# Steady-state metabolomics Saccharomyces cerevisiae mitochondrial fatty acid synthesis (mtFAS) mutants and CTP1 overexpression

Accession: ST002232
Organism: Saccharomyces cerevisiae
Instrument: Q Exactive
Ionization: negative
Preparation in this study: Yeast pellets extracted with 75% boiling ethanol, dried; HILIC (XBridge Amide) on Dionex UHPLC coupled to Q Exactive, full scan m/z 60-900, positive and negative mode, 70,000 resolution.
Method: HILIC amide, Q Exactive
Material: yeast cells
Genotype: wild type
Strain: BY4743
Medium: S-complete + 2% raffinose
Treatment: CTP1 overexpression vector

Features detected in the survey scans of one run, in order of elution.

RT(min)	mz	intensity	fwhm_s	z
2.50	267.111	1.6e6	2	-
2.50	307.106	1.5e6	3	-
2.50	231.100	1.5e6	7	-
2.50	284.127	1.5e6	3	-
2.50	323.137	1.4e6	2	-
2.51	117.929	2.0e6	14	-
2.53	82.041	5.6e6	4	-
2.53	114.937	2.9e6	1	-
2.53	134.047	2.3e6	4	-
2.53	165.042	2.0e6	6	-
2.53	94.005	2.0e6	1	-
2.53	164.058	1.3e6	7	-
2.53	135.945	1.5e6	17	-
2.55	124.016	4.4e6	1	-
2.55	89.015	9.5e6	16	-
2.55	155.037	9.4e6	6	-
2.55	149.047	8.3e6	13	-
2.55	147.032	8.2e6	7	-
2.55	120.021	8.0e6	7	-
2.55	159.032	7.6e6	7	1
2.55	143.037	7.2e6	6	-
2.55	108.021	5.8e6	7	-
2.55	99.020	5.7e6	11	-
2.55	117.021	5.4e6	5	-
2.55	97.005	5.1e6	2	-
2.55	135.032	4.8e6	18	-
2.55	132.021	4.1e6	10	-
2.55	101.000	3.8e6	6	-
2.55	123.020	3.8e6	24	-
2.55	186.042	3.3e6	1	-
2.55	145.016	2.2e6	2	-
2.55	119.049	2.1e6	1	-
2.55	133.016	2.0e6	5	-
2.55	123.032	1.9e6	10	-
2.55	114.010	1.8e6	4	-
2.55	113.000	1.7e6	7	-
2.55	145.040	1.5e6	12	-
2.56	176.998	2.0e6	5	-
2.56	108.034	1.7e6	4	-
2.57	169.052	8.9e6	5	-
2.57	239.105	8.0e6	1	-
2.57	174.079	7.9e6	4	-
2.57	227.105	7.9e6	2	-
2.57	202.074	7.7e6	13	-
2.57	214.074	7.5e6	6	-
2.57	223.074	7.4e6	4	-
2.57	170.047	7.1e6	6	-
2.57	148.063	7.0e6	3	-
2.57	199.074	6.9e6	3	-
2.57	187.074	6.7e6	4	-
2.57	188.058	6.6e6	6	-
2.57	264.100	6.3e6	2	-
2.57	158.036	5.8e6	11	-
2.57	146.047	5.8e6	3	-
2.57	216.089	5.8e6	14	-
2.57	135.068	5.6e6	3	-
2.57	278.116	5.4e6	1	-
2.57	201.090	5.4e6	1	-
2.57	185.047	5.4e6	6	-
2.57	238.085	5.4e6	1	-
2.57	197.058	5.3e6	3	-
2.57	251.105	5.3e6	1	-
2.57	229.084	5.1e6	4	-
2.57	160.063	5.0e6	4	-
2.57	255.100	4.9e6	1	-
2.57	305.127	4.7e6	1	-
2.57	279.111	4.7e6	1	-
2.57	181.052	4.6e6	4	-
2.57	226.074	4.6e6	3	-
2.57	199.063	4.6e6	6	-
2.57	224.094	4.5e6	2	-
2.57	212.058	4.4e6	4	-
2.57	241.085	4.2e6	5	-
2.57	141.021	4.2e6	4	-
2.57	197.083	4.2e6	1	-
2.57	150.031	4.1e6	14	-
2.57	254.116	4.1e6	1	-
2.57	276.100	4.1e6	1	-
2.57	253.085	4.1e6	3	-
2.57	240.100	4.1e6	3	-
2.57	250.085	4.1e6	1	-
2.57	172.052	4.0e6	5	-
2.57	241.121	4.0e6	1	-
2.57	293.127	4.0e6	1	-
2.57	291.111	3.9e6	2	-
2.57	240.089	3.8e6	1	-
2.57	303.111	3.8e6	1	-
2.57	162.031	3.7e6	10	-
2.57	195.068	3.7e6	3	-
2.57	235.074	3.7e6	2	-
2.57	249.090	3.7e6	3	-
2.57	144.021	3.7e6	4	-
2.57	222.079	3.7e6	2	-
2.57	267.100	3.6e6	1	-
2.57	227.069	3.6e6	1	-
2.57	282.111	3.6e6	1	-
2.57	226.085	3.4e6	1	-
2.57	208.063	3.4e6	4	-
2.57	214.110	3.4e6	2	-
2.57	253.121	3.4e6	1	-
2.57	174.042	3.3e6	6	-
2.57	215.105	3.3e6	2	-
2.57	280.132	3.1e6	1	-
2.57	203.058	3.1e6	6	-
2.57	119.037	3.1e6	10	-
2.57	176.047	3.1e6	5	-
2.57	135.020	3.0e6	11	-
2.57	215.069	3.0e6	5	-
2.57	173.058	3.0e6	1	-
2.57	294.111	2.9e6	1	-
2.57	102.010	2.8e6	4	-
2.57	239.069	2.8e6	6	-
2.57	257.116	2.8e6	1	-
2.57	280.095	2.8e6	2	-
2.57	242.105	2.8e6	2	-
2.57	292.132	2.7e6	2	-
2.57	175.099	2.7e6	1	-
2.57	209.058	2.7e6	1	-
2.57	189.042	2.7e6	7	-
2.57	194.047	2.7e6	1	-
2.57	230.068	2.6e6	4	-
2.57	269.116	2.6e6	2	-
2.57	265.121	2.6e6	1	-
2.57	171.032	2.6e6	6	-
2.57	149.084	2.6e6	2	-
2.57	198.042	2.5e6	7	-
2.57	263.105	2.5e6	2	-
2.57	332.138	2.5e6	2	-
2.57	224.058	2.5e6	2	-
2.57	296.127	2.5e6	2	-
2.57	209.083	2.4e6	2	-
2.57	176.094	2.4e6	2	-
2.57	290.116	2.4e6	1	-
2.57	270.111	2.4e6	2	-
2.57	266.080	2.4e6	1	-
2.57	149.036	2.4e6	6	-
2.57	216.053	2.3e6	4	-
2.57	262.085	2.3e6	2	-
2.57	199.099	2.3e6	2	-
2.57	218.068	2.3e6	7	-
2.57	183.031	2.2e6	3	-
2.57	317.127	2.2e6	2	-
2.57	268.132	2.2e6	1	-
2.57	344.137	2.2e6	1	-
2.57	211.063	2.2e6	2	-
2.57	277.095	2.2e6	1	-
2.57	251.069	2.2e6	1	-
2.57	224.069	2.2e6	1	-
2.57	321.122	2.2e6	3	-
2.57	265.084	2.2e6	2	-
2.57	174.031	2.2e6	4	-
2.57	202.110	2.1e6	2	-
2.57	188.047	2.1e6	2	-
2.57	232.084	2.1e6	2	-
2.57	154.041	2.1e6	4	-
2.57	307.143	2.1e6	3	-
2.57	318.122	2.1e6	1	-
2.57	236.069	2.0e6	4	-
2.57	213.053	2.0e6	3	-
2.57	281.116	2.0e6	2	-
2.57	278.080	2.0e6	3	-
2.57	242.069	2.0e6	3	-
2.57	185.058	1.9e6	6	-
2.57	221.058	1.9e6	1	-
2.57	175.026	1.9e6	5	-
2.57	295.106	1.9e6	1	-
2.57	197.047	1.9e6	4	-
2.57	335.137	1.9e6	1	-
2.57	330.122	1.9e6	2	-
2.57	183.043	1.9e6	3	-
2.57	254.080	1.9e6	2	-
2.57	281.127	1.9e6	3	-
2.57	242.116	1.9e6	1	-
2.57	156.032	1.8e6	3	-
2.57	257.079	1.8e6	3	-
2.57	137.047	1.8e6	10	-
2.57	256.095	1.8e6	6	-
2.57	93.021	1.8e6	3	-
2.57	226.093	1.8e6	2	-
2.57	201.042	1.8e6	6	-
2.57	228.053	1.8e6	3	-
2.57	228.101	1.7e6	3	-
2.57	271.095	1.7e6	4	-
2.57	167.037	1.7e6	4	-
2.57	225.053	1.7e6	4	-
2.57	247.074	1.7e6	3	-
2.57	220.063	1.6e6	2	-
2.57	307.106	1.6e6	3	-
2.57	168.032	1.6e6	4	-
2.57	212.069	1.6e6	4	-
2.57	306.111	1.6e6	2	-
2.57	320.138	1.6e6	3	-
2.57	279.100	1.6e6	4	-
2.57	256.084	1.6e6	3	-
2.57	265.096	1.6e6	4	-
2.57	252.090	1.6e6	3	-
2.57	148.016	1.6e6	3	-
2.57	144.032	1.6e6	2	-
2.57	333.122	1.5e6	1	-
2.57	283.095	1.5e6	2	-
